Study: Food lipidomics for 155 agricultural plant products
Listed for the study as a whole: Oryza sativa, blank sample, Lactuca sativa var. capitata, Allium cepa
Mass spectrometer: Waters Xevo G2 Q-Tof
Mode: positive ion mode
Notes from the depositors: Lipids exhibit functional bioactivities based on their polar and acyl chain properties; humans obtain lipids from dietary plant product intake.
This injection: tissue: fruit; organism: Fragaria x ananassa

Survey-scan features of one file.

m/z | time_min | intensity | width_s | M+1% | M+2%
897.718 | 6.02 | 2.8e2 | 5 | - | -
785.604 | 6.02 | 2.4e2 | 4 | - | -
156.138 | 6.02 | 2.4e2 | 7 | - | -
851.632 | 6.03 | 9.2e2 | 8 | - | -
699.258 | 6.03 | 8.3e2 | 4 | - | -
700.244 | 6.03 | 4.0e2 | 4 | - | -
125.108 | 6.04 | 4.4e2 | 11 | - | -
850.625 | 6.05 | 8.5e2 | 9 | - | -
169.134 | 6.05 | 6.5e2 | 11 | - | -
736.654 | 6.05 | 3.9e2 | 3 | - | -
814.638 | 6.05 | 3.9e2 | 6 | - | -
823.645 | 6.05 | 3.0e2 | 4 | - | -
714.534 | 6.06 | 5.0e2 | 2 | - | -
828.546 | 6.06 | 3.2e2 | 5 | - | -
969.810 | 6.06 | 3.1e2 | 2 | - | -
852.643 | 6.06 | 2.6e2 | 5 | - | -
850.638 | 6.07 | 9.2e2 | 6 | - | -
149.024 | 6.07 | 6.3e2 | 12 | - | -
967.752 | 6.07 | 6.2e2 | 4 | 36 | -
142.123 | 6.07 | 2.6e2 | 13 | - | -
170.128 | 6.08 | 9.7e2 | 19 | - | -
781.551 | 6.08 | 4.3e2 | 13 | - | -
338.342 | 6.08 | 3.2e2 | 7 | - | -
155.119 | 6.08 | 2.5e2 | 4 | - | -
936.523 | 6.08 | 2.3e2 | 2 | - | -
856.713 | 6.09 | 8.5e2 | 2 | 62 | -
913.738 | 6.09 | 2.9e2 | 5 | - | -
691.499 | 6.09 | 2.7e2 | 2 | - | -
783.604 | 6.09 | 2.4e2 | 6 | - | -
784.573 | 6.09 | 8.1e2 | 8 | - | -
756.551 | 6.09 | 8.0e2 | 3 | - | -
968.803 | 6.09 | 4.0e2 | 7 | - | -
167.038 | 6.09 | 3.5e2 | 6 | - | -
924.762 | 6.09 | 3.0e2 | 3 | - | -
1054.803 | 6.09 | 2.2e2 | 1 | - | -
968.785 | 6.09 | 5.0e2 | 5 | 56 | -
912.773 | 6.09 | 4.3e2 | 6 | - | -
832.670 | 6.09 | 3.5e2 | 2 | - | -
1026.838 | 6.09 | 3.2e2 | 3 | - | -
748.619 | 6.09 | 3.1e2 | 2 | - | -
190.956 | 6.10 | 7.4e2 | 14 | - | -
954.760 | 6.10 | 5.0e2 | 6 | - | -
920.733 | 6.10 | 4.1e2 | 5 | - | -
786.606 | 6.10 | 4.0e2 | 4 | - | -
955.784 | 6.10 | 2.8e2 | 8 | - | -
1014.820 | 6.10 | 2.5e2 | 3 | - | -
1000.773 | 6.10 | 2.4e2 | 4 | - | -
147.931 | 6.11 | 7.3e2 | 8 | - | -
874.582 | 6.11 | 6.7e2 | 2 | - | -
927.782 | 6.11 | 6.1e2 | 7 | - | -
849.672 | 6.11 | 3.8e2 | 5 | - | -
688.479 | 6.11 | 3.4e2 | 4 | - | -
976.759 | 6.11 | 2.9e2 | 4 | - | -
301.223 | 6.11 | 2.8e2 | 8 | - | -
929.755 | 6.11 | 2.6e2 | 3 | - | -
911.651 | 6.11 | 2.2e2 | 7 | - | -
925.747 | 6.12 | 8.1e2 | 6 | - | -
908.742 | 6.12 | 7.9e2 | 5 | - | -
934.762 | 6.12 | 4.9e2 | 3 | 59 | -
889.686 | 6.12 | 4.7e2 | 3 | 52 | -
167.028 | 6.12 | 3.2e2 | 3 | - | -
1001.801 | 6.12 | 2.5e2 | 3 | - | -
149.923 | 6.13 | 6.9e2 | 6 | - | -
783.572 | 6.13 | 5.6e2 | 13 | - | -
849.695 | 6.13 | 5.5e2 | 3 | - | -
111.088 | 6.13 | 4.5e2 | 6 | - | -
898.751 | 6.13 | 4.2e2 | 3 | - | -
693.646 | 6.13 | 2.6e2 | 5 | - | -
747.604 | 6.14 | 4.6e2 | 4 | - | -
786.595 | 6.14 | 4.0e2 | 12 | - | -
887.748 | 6.14 | 3.2e2 | 9 | - | -
1055.782 | 6.14 | 2.8e2 | 7 | - | -
402.291 | 6.15 | 5.7e2 | 4 | - | -
845.685 | 6.15 | 5.4e2 | 8 | - | -
690.501 | 6.15 | 4.1e2 | 6 | - | -
816.638 | 6.15 | 2.7e2 | 3 | - | -
846.720 | 6.16 | 7.6e2 | 7 | - | -
876.737 | 6.16 | 4.0e2 | 7 | - | -
875.687 | 6.16 | 3.9e2 | 5 | - | -
902.737 | 6.16 | 3.2e2 | 5 | - | -
681.654 | 6.18 | 9.6e2 | 6 | - | -
710.653 | 6.18 | 9.0e2 | 6 | - | -
756.558 | 6.18 | 7.4e2 | 9 | 40 | -
892.728 | 6.18 | 5.8e2 | 6 | - | -
870.691 | 6.18 | 5.4e2 | 6 | 64 | -
711.675 | 6.18 | 5.3e2 | 5 | - | -
853.635 | 6.18 | 5.1e2 | 8 | - | -
759.558 | 6.18 | 4.3e2 | 9 | - | -
952.797 | 6.20 | 9.7e2 | 6 | - | -
938.759 | 6.20 | 3.8e2 | 5 | - | -
915.712 | 6.20 | 3.7e2 | 7 | - | -
402.304 | 6.20 | 3.1e2 | 5 | - | -
797.672 | 6.20 | 2.7e2 | 8 | - | -
692.515 | 6.20 | 2.2e2 | 5 | - | -
147.934 | 6.21 | 8.5e2 | 12 | - | -
876.718 | 6.21 | 7.0e2 | 6 | - | -
861.728 | 6.21 | 6.5e2 | 9 | - | -
780.563 | 6.21 | 5.4e2 | 12 | - | -
903.751 | 6.21 | 2.9e2 | 7 | - | -
937.762 | 6.21 | 2.9e2 | 7 | - | -
758.574 | 6.23 | 1.0e3 | 11 | - | -
951.759 | 6.23 | 7.3e2 | 7 | - | -
427.382 | 6.23 | 5.2e2 | 8 | - | -
861.751 | 6.23 | 5.1e2 | 5 | - | -
760.578 | 6.23 | 3.2e2 | 2 | - | -
951.783 | 6.24 | 7.5e2 | 6 | - | -
171.150 | 6.24 | 7.3e2 | 7 | - | -
787.605 | 6.24 | 4.0e2 | 5 | - | -
712.496 | 6.24 | 3.9e2 | 8 | - | -
774.659 | 6.24 | 2.4e2 | 5 | - | -
1053.762 | 6.24 | 7.9e2 | 4 | - | -
784.587 | 6.24 | 7.6e2 | 14 | - | -
714.508 | 6.24 | 6.1e2 | 12 | - | -
129.100 | 6.24 | 5.4e2 | 5 | - | -
1054.779 | 6.24 | 4.7e2 | 5 | - | -
1462.973 | 6.24 | 4.4e2 | 6 | - | -
1443.930 | 6.24 | 2.3e2 | 3 | - | -
870.720 | 6.25 | 7.3e2 | 4 | 84 | -
139.121 | 6.25 | 4.2e2 | 6 | - | -
924.760 | 6.25 | 3.2e2 | 7 | - | -
882.718 | 6.25 | 3.2e2 | 4 | - | -
830.669 | 6.25 | 2.9e2 | 3 | - | -
896.677 | 6.26 | 6.2e2 | 3 | - | -
149.025 | 6.26 | 6.2e2 | 8 | - | -
114.090 | 6.26 | 3.3e2 | 8 | - | -
844.667 | 6.27 | 4.9e2 | 3 | - | -
873.742 | 6.27 | 4.5e2 | 3 | - | -
901.759 | 6.27 | 4.2e2 | 6 | - | -
781.544 | 6.27 | 4.1e2 | 3 | - | -
886.765 | 6.27 | 3.1e2 | 3 | - | -
716.514 | 6.27 | 2.4e2 | 4 | - | -
207.158 | 6.27 | 2.3e2 | 4 | - | -
778.547 | 6.27 | 2.2e2 | 6 | - | -
900.775 | 6.27 | 4.6e2 | 4 | - | -
844.676 | 6.27 | 4.4e2 | 4 | - | -
954.815 | 6.28 | 1.0e3 | 5 | - | -
188.958 | 6.28 | 8.3e2 | 13 | - | -
900.794 | 6.28 | 3.9e2 | 4 | - | -
882.699 | 6.28 | 3.7e2 | 6 | - | -
879.652 | 6.28 | 3.6e2 | 4 | - | -
757.570 | 6.28 | 3.3e2 | 5 | - | -
183.146 | 6.28 | 2.8e2 | 4 | - | -
954.762 | 6.28 | 2.5e2 | 5 | - | -
866.662 | 6.28 | 2.3e2 | 4 | - | -
1461.967 | 6.29 | 5.9e2 | 3 | - | -
954.780 | 6.29 | 5.6e2 | 4 | - | -
872.748 | 6.29 | 4.3e2 | 3 | - | -
877.734 | 6.29 | 2.7e2 | 4 | - | -
914.771 | 6.30 | 8.8e2 | 2 | 58 | -
871.714 | 6.30 | 7.1e2 | 4 | 57 | -
1074.815 | 6.30 | 5.2e2 | 5 | - | -
800.665 | 6.30 | 2.4e2 | 4 | - | -
149.019 | 6.31 | 5.9e2 | 2 | - | -
183.149 | 6.31 | 4.1e2 | 9 | - | -
906.721 | 6.31 | 3.2e2 | 3 | - | -
714.521 | 6.31 | 3.0e2 | 2 | - | -
949.754 | 6.31 | 2.3e2 | 4 | - | -
391.284 | 6.32 | 1.0e3 | 7 | 39 | -
892.693 | 6.32 | 6.5e2 | 1 | - | -
128.104 | 6.32 | 5.0e2 | 4 | - | -
880.636 | 6.32 | 2.9e2 | 4 | - | -
301.218 | 6.32 | 2.5e2 | 7 | - | -
427.374 | 6.32 | 6.2e2 | 1 | - | -
892.733 | 6.32 | 2.5e2 | 2 | - | -
114.094 | 6.32 | 2.4e2 | 3 | - | -
170.133 | 6.33 | 6.0e2 | 4 | - | -
891.718 | 6.33 | 4.3e2 | 2 | - | -
887.744 | 6.33 | 6.7e2 | 4 | - | -
898.720 | 6.33 | 3.7e2 | 5 | - | -
918.732 | 6.33 | 3.2e2 | 5 | - | -
1030.806 | 6.33 | 2.7e2 | 5 | - | -
778.528 | 6.33 | 2.2e2 | 2 | - | -
715.514 | 6.33 | 4.8e2 | 2 | 71 | -
870.673 | 6.33 | 4.7e2 | 2 | - | -
338.345 | 6.33 | 4.4e2 | 1 | - | -
690.518 | 6.33 | 3.7e2 | 3 | - | -
930.799 | 6.33 | 3.7e2 | 4 | - | -
865.669 | 6.33 | 3.3e2 | 2 | - | -
938.691 | 6.33 | 2.4e2 | 3 | - | -
900.756 | 6.34 | 6.8e2 | 2 | - | -
759.623 | 6.34 | 5.5e2 | 2 | - | -
970.800 | 6.34 | 4.8e2 | 3 | - | -
756.550 | 6.34 | 4.7e2 | 8 | - | -
902.738 | 6.34 | 4.1e2 | 8 | - | -
688.494 | 6.34 | 3.8e2 | 8 | - | -
781.565 | 6.34 | 3.5e2 | 2 | - | -
971.788 | 6.34 | 3.0e2 | 2 | - | -
785.584 | 6.34 | 2.5e2 | 2 | - | -
129.105 | 6.34 | 4.0e2 | 2 | - | -
129.057 | 6.34 | 3.5e2 | 2 | - | -
682.673 | 6.34 | 3.0e2 | 2 | 70 | -
125.108 | 6.34 | 2.9e2 | 10 | - | -
1460.990 | 6.35 | 4.3e2 | 1 | - | -
155.117 | 6.35 | 3.1e2 | 18 | - | -
956.786 | 6.35 | 2.4e2 | 4 | - | -
899.730 | 6.35 | 8.3e2 | 3 | - | -
780.555 | 6.35 | 7.7e2 | 8 | - | -
830.662 | 6.35 | 6.0e2 | 4 | - | -
279.161 | 6.35 | 4.4e2 | 6 | - | -
714.486 | 6.35 | 3.4e2 | 3 | - | -
